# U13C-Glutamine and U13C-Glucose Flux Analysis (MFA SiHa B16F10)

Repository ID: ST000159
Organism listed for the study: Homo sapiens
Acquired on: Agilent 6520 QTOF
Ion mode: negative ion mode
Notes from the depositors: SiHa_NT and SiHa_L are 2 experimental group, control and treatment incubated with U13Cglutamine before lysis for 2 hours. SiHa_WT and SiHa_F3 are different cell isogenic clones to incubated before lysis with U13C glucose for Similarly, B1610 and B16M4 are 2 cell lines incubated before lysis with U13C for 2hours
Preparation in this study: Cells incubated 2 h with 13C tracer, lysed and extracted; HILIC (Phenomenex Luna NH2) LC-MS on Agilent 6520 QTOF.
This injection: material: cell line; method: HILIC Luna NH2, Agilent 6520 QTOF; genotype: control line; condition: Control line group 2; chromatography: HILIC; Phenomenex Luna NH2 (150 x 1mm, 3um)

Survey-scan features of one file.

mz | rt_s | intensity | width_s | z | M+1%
484.238 | 265 | 5.6e3 | 58 | - | -
199.169 | 265 | 4.3e3 | 34 | 1 | 19
367.066 | 266 | 5.2e3 | 16 | - | -
303.157 | 267 | 1.5e4 | 44 | - | -
911.564 | 268 | 6.9e3 | 35 | 1 | 76
269.147 | 272 | 9.1e3 | 45 | - | -
885.549 | 273 | 5.5e4 | 35 | 1 | 56
778.558 | 273 | 3.9e3 | 39 | - | -
888.562 | 274 | 1.4e4 | 62 | - | -
889.567 | 277 | 8.4e3 | 63 | - | -
861.548 | 280 | 8.8e3 | 50 | 1 | 60
890.571 | 280 | 4.9e3 | 62 | - | -
465.172 | 280 | 4.7e3 | 46 | 1 | 36
470.227 | 281 | 6.7e3 | 39 | - | -
775.548 | 282 | 6.9e3 | 39 | - | -
296.134 | 284 | 2.7e4 | 58 | - | -
255.132 | 284 | 9.4e3 | 37 | - | -
838.544 | 284 | 7.5e3 | 37 | - | -
116.072 | 285 | 4.8e5 | 62 | 1 | 6
405.153 | 285 | 1.5e4 | 102 | - | -
328.144 | 285 | 4.3e3 | 40 | 1 | 24
599.231 | 285 | 3.9e3 | 58 | - | -
864.565 | 286 | 6.4e3 | 77 | 1 | 47
253.123 | 286 | 5.3e3 | 27 | - | -
835.534 | 287 | 1.2e4 | 36 | 1 | 56
839.549 | 287 | 3.9e3 | 37 | - | -
171.138 | 288 | 7.0e3 | 33 | - | -
211.077 | 288 | 3.9e3 | 129 | - | -
406.155 | 290 | 5.1e3 | 73 | - | -
887.560 | 291 | 2.1e4 | 62 | - | -
303.141 | 291 | 9.6e3 | 24 | - | -
352.157 | 291 | 3.6e3 | 11 | - | -
157.123 | 292 | 2.9e4 | 37 | 1 | 12
350.155 | 295 | 1.1e5 | 31 | - | -
349.151 | 296 | 6.1e3 | 35 | - | -
373.127 | 297 | 8.9e3 | 5 | - | -
351.152 | 298 | 1.4e4 | 31 | 1 | 31
790.555 | 298 | 3.7e3 | 51 | 1 | 57
518.227 | 299 | 8.9e3 | 41 | - | -
376.148 | 300 | 5.1e3 | 15 | - | -
164.071 | 301 | 4.9e5 | 39 | 1 | 10
147.045 | 301 | 2.9e4 | 39 | - | -
746.512 | 301 | 1.7e4 | 36 | - | -
376.153 | 301 | 4.3e3 | 14 | - | -
192.049 | 302 | 9.6e3 | 34 | - | -
317.134 | 302 | 3.6e3 | 7 | - | -
344.134 | 304 | 2.7e4 | 42 | - | -
316.149 | 304 | 9.0e3 | 4 | - | -
764.523 | 304 | 8.1e3 | 36 | 1 | 60
310.141 | 305 | 3.7e3 | 5 | - | -
334.127 | 306 | 2.2e4 | 32 | - | -
315.140 | 306 | 6.5e3 | 27 | - | -
289.097 | 306 | 3.8e3 | 25 | - | -
333.094 | 308 | 8.8e3 | 45 | - | -
143.107 | 308 | 4.1e3 | 51 | - | -
129.055 | 309 | 8.7e4 | 47 | - | -
389.165 | 309 | 2.9e4 | 27 | - | -
373.132 | 309 | 1.1e4 | 19 | - | -
519.182 | 309 | 5.4e3 | 30 | 1 | 31
376.152 | 309 | 4.3e3 | 19 | - | -
345.135 | 310 | 5.8e3 | 26 | - | -
493.195 | 311 | 3.1e4 | 20 | 1 | 21
390.160 | 312 | 9.2e3 | 30 | - | -
498.288 | 312 | 6.4e3 | 28 | - | -
772.529 | 312 | 5.8e3 | 32 | 1 | 58
148.043 | 314 | 6.0e4 | 51 | - | -
421.174 | 314 | 7.3e3 | 42 | - | -
487.175 | 314 | 5.7e3 | 21 | 1 | 30
225.065 | 314 | 4.0e3 | 42 | - | -
335.119 | 316 | 4.0e3 | 22 | - | -
229.134 | 317 | 1.3e4 | 35 | - | -
307.112 | 318 | 1.8e5 | 39 | 1 | 17
203.082 | 318 | 1.4e5 | 34 | 1 | 14
863.565 | 318 | 9.6e3 | 42 | - | -
615.230 | 319 | 1.8e4 | 21 | 1 | 39
383.145 | 319 | 1.5e4 | 33 | 1 | 21
343.090 | 319 | 6.4e3 | 80 | - | -
866.579 | 319 | 4.4e3 | 55 | - | -
557.238 | 319 | 4.0e3 | 34 | - | -
387.168 | 320 | 3.7e3 | 58 | - | -
460.184 | 322 | 8.8e3 | 35 | 1 | 27
328.109 | 324 | 9.1e3 | 47 | - | -
373.151 | 324 | 4.3e3 | 6 | - | -
61.989 | 330 | 1.1e4 | 49 | - | -
372.112 | 331 | 3.6e3 | 47 | - | -
373.163 | 332 | 3.6e3 | 46 | - | -
115.043 | 334 | 5.0e3 | 63 | - | -
723.515 | 335 | 9.3e3 | 55 | 1 | 33
370.107 | 337 | 3.2e4 | 47 | - | -
179.055 | 339 | 1.1e5 | 83 | - | -
239.076 | 340 | 2.5e4 | 81 | 1 | 11
722.512 | 340 | 2.0e4 | 52 | - | -
371.111 | 343 | 6.5e3 | 48 | - | -
749.529 | 344 | 7.5e3 | 92 | - | -
221.012 | 344 | 5.2e3 | 46 | - | -
180.059 | 345 | 8.4e3 | 81 | - | -
161.045 | 345 | 5.8e3 | 86 | - | -
748.527 | 347 | 1.4e4 | 62 | - | -
201.037 | 348 | 3.6e3 | 48 | - | -
114.056 | 351 | 9.0e3 | 60 | - | -
248.971 | 359 | 1.2e4 | 377 | - | -
130.055 | 364 | 6.4e3 | 4 | - | -
229.132 | 366 | 4.4e3 | 16 | - | -
221.051 | 386 | 5.7e3 | 46 | - | -
389.126 | 391 | 9.5e3 | 58 | - | -
130.053 | 391 | 7.5e3 | 69 | - | -
321.107 | 393 | 3.6e3 | 85 | - | -
154.946 | 394 | 9.5e3 | 162 | - | -
245.090 | 394 | 6.8e3 | 110 | - | -
371.059 | 395 | 1.2e4 | 26 | 1 | 24
172.957 | 396 | 1.5e4 | 170 | - | -
353.148 | 398 | 8.9e3 | 181 | - | -
242.079 | 400 | 1.7e4 | 110 | - | -
792.571 | 403 | 4.1e3 | 46 | - | -
316.116 | 405 | 2.7e4 | 104 | 1 | 16
572.480 | 405 | 6.2e3 | 40 | - | -
174.015 | 405 | 3.9e3 | 87 | - | -
171.006 | 408 | 1.1e4 | 80 | - | -
352.082 | 408 | 5.6e3 | 72 | - | -
820.581 | 409 | 6.7e3 | 54 | - | -
319.126 | 410 | 1.2e4 | 106 | - | -
318.099 | 411 | 8.3e3 | 91 | - | -
819.594 | 411 | 7.2e3 | 56 | - | -
821.595 | 414 | 9.0e3 | 51 | - | -
818.590 | 416 | 1.4e4 | 56 | - | -
536.504 | 416 | 3.9e3 | 35 | 1 | 41
823.592 | 417 | 4.1e3 | 52 | - | -
822.598 | 418 | 4.5e3 | 56 | - | -
285.099 | 420 | 6.0e3 | 256 | - | -
465.171 | 421 | 3.6e3 | 89 | - | -
1040.038 | 424 | 6.8e3 | 127 | - | -
242.175 | 428 | 2.0e4 | 27 | - | -
534.221 | 431 | 6.7e3 | 43 | 1 | 25
440.178 | 433 | 8.3e3 | 42 | - | -
406.155 | 433 | 5.4e3 | 87 | - | -
437.168 | 435 | 1.9e4 | 44 | 1 | 21
834.528 | 436 | 1.1e4 | 31 | - | -
366.149 | 438 | 4.3e3 | 71 | - | -
192.065 | 439 | 2.5e4 | 26 | - | -
844.605 | 439 | 3.7e3 | 73 | 1 | 61
766.537 | 441 | 1.0e4 | 57 | 1 | 51
835.531 | 441 | 5.7e3 | 34 | - | -
193.060 | 441 | 4.2e3 | 77 | 1 | 15
176.041 | 449 | 6.3e3 | 97 | - | -
182.071 | 458 | 4.3e3 | 62 | - | -
381.108 | 458 | 4.2e3 | 47 | - | -
742.538 | 459 | 4.8e3 | 66 | 1 | 57
836.542 | 461 | 1.2e4 | 46 | 1 | 59
202.047 | 461 | 8.3e3 | 70 | - | -
228.159 | 461 | 3.8e3 | 36 | - | -
130.084 | 463 | 3.6e3 | 11 | - | -
810.527 | 465 | 5.1e3 | 41 | - | -
478.161 | 468 | 4.4e3 | 44 | - | -
180.065 | 469 | 3.4e5 | 61 | 1 | 10
146.026 | 469 | 3.9e3 | 68 | - | -
163.038 | 471 | 8.5e3 | 62 | - | -
786.527 | 473 | 1.6e4 | 35 | 1 | 52
838.553 | 473 | 4.3e3 | 91 | 1 | 62
383.120 | 474 | 1.1e4 | 57 | 1 | 35
327.061 | 475 | 7.7e3 | 40 | 1 | 16
392.137 | 475 | 5.4e3 | 63 | - | -
813.546 | 478 | 4.2e3 | 53 | - | -
760.512 | 482 | 1.6e4 | 35 | 1 | 49
812.543 | 482 | 7.7e3 | 50 | - | -
124.006 | 486 | 7.9e4 | 52 | - | -
321.105 | 487 | 4.2e3 | 23 | - | -
126.002 | 487 | 4.1e3 | 50 | - | -
271.002 | 488 | 3.7e3 | 40 | - | -
178.049 | 489 | 2.2e4 | 49 | - | -
125.005 | 489 | 3.7e3 | 49 | - | -
166.016 | 490 | 6.5e3 | 36 | - | -
265.145 | 492 | 5.3e3 | 159 | - | -
750.542 | 516 | 5.2e3 | 80 | - | -
682.584 | 519 | 4.3e3 | 99 | - | -
780.565 | 532 | 5.0e3 | 93 | 1 | 55
417.069 | 538 | 1.2e4 | 6 | - | -
435.082 | 538 | 4.1e3 | 5 | 1 | 18
443.129 | 540 | 5.9e3 | 114 | 1 | 36
441.130 | 541 | 1.2e4 | 114 | - | -
325.027 | 541 | 6.0e3 | 93 | - | -
118.048 | 544 | 1.1e5 | 64 | - | -
74.023 | 548 | 1.5e4 | 64 | - | -
247.039 | 549 | 2.3e4 | 104 | 1 | 15
442.133 | 549 | 4.3e3 | 114 | - | -
345.088 | 556 | 5.8e3 | 101 | - | -
274.049 | 557 | 5.3e3 | 98 | - | -
221.050 | 559 | 2.2e4 | 85 | - | -
215.065 | 559 | 3.6e3 | 24 | - | -
218.079 | 560 | 4.5e3 | 35 | - | -
215.031 | 566 | 4.2e3 | 83 | - | -
788.543 | 568 | 3.6e4 | 71 | 1 | 50
223.048 | 570 | 7.3e3 | 92 | - | -
131.080 | 571 | 2.2e4 | 55 | 1 | 7
174.086 | 573 | 3.1e4 | 56 | - | -
145.060 | 577 | 5.9e3 | 40 | 1 | 17
261.055 | 581 | 7.3e3 | 90 | 1 | 15
367.242 | 588 | 6.3e3 | 100 | - | -
325.032 | 588 | 4.0e3 | 26 | - | -
329.092 | 588 | 3.7e3 | 98 | - | -
330.917 | 591 | 7.9e3 | 37 | 1 | 34
